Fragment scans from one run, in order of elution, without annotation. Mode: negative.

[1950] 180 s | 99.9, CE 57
mz,intensity
53.0,9
56.0,9
57.2,10
60.1,12
62.3,10
64.7,12
73.1,10
95.2,11
99.9,100

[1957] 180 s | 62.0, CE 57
mz,intensity
62.0,100

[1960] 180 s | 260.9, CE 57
mz,intensity
63.8,58
90.9,100
104.2,68
108.3,60
146.9,79
163.0,63

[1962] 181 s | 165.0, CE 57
mz,intensity
60.6,7
72.6,7
79.0,100
93.5,8
97.0,86
100.8,7

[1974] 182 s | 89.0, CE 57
mz,intensity
54.9,49
89.0,100

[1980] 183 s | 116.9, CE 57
mz,intensity
51.8,1
73.0,2
99.9,71
100.9,2
116.9,2
116.9,100
117.0,2

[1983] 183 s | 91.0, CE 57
mz,intensity
74.6,48
90.9,100

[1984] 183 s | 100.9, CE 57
mz,intensity
81.4,25
93.6,28
100.6,24
100.9,29
100.9,100

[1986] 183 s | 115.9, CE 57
mz,intensity
51.8,4
67.9,4
70.0,5
99.9,87
115.9,100
116.1,10

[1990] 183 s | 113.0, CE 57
mz,intensity
58.8,1
69.0,100
112.9,1
113.0,4

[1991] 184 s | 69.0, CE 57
mz,intensity
52.0,6
60.7,5
69.0,100

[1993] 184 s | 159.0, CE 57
mz,intensity
52.8,11
69.2,12
86.4,14
103.0,89
131.0,100
131.2,12
133.7,16
140.0,12

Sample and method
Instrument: Thermo Q Exactive HF hybrid Orbitrap
Study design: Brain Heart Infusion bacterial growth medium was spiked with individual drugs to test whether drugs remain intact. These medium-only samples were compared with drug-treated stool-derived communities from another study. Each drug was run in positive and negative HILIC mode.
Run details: run type: blank
Project: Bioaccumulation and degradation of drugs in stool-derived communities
